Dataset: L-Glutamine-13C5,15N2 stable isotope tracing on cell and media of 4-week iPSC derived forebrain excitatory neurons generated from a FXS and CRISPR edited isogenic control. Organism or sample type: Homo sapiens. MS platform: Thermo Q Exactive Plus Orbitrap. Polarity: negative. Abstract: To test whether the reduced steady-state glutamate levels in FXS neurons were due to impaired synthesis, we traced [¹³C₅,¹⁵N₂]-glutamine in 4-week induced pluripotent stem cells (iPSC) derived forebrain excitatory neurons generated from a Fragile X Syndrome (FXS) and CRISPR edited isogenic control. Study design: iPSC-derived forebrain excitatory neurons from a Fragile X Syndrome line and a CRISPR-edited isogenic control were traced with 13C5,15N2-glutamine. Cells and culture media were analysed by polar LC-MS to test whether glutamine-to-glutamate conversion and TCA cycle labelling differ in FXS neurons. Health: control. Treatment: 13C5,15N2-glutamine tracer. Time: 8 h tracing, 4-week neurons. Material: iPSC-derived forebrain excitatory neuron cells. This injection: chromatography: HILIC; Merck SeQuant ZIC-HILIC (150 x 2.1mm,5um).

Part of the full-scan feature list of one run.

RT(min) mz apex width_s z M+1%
9.15 197.058 1.8e5 35 - -
9.15 141.020 1.7e5 7 - -
9.15 194.057 1.7e5 39 - -
9.15 215.057 1.6e5 39 - -
9.15 204.052 1.6e5 14 - -
9.15 171.030 1.6e5 35 - -
9.15 208.062 1.6e5 35 - -
9.15 229.073 1.4e5 18 - -
9.15 179.093 1.4e5 19 - -
9.15 175.025 1.4e5 25 - -
9.15 235.074 1.4e5 10 - -
9.15 244.120 1.4e5 26 - -
9.15 163.069 1.4e5 16 - -
9.15 204.077 1.3e5 14 - -
9.15 224.058 1.3e5 7 - -
9.15 139.014 1.2e5 25 - -
9.15 215.105 1.2e5 17 - -
9.15 174.030 1.2e5 25 - -
9.15 219.052 1.2e5 9 - -
9.15 176.093 1.1e5 12 - -
9.15 233.104 1.1e5 14 - -
9.15 283.095 1.1e5 32 - -
9.15 260.116 1.1e5 17 - -
9.15 290.116 1.0e5 6 1 19
9.15 156.031 1.0e5 7 - -
9.15 270.100 1.0e5 6 - -
9.15 140.034 9.8e4 23 - -
9.15 283.132 9.5e4 10 - -
9.15 298.106 9.5e4 24 - -
9.15 280.132 9.5e4 6 - -
9.15 269.080 9.4e4 16 - -
9.15 233.068 9.2e4 30 - -
9.15 256.121 9.0e4 40 - -
9.15 247.095 8.7e4 9 - -
9.15 103.029 8.7e4 12 - -
9.20 73.016 2.6e5 23 - -
9.20 188.046 1.5e5 37 - -
9.20 236.094 1.0e5 23 - -
9.20 238.085 1.4e5 15 - -
9.20 296.127 1.3e5 20 - -
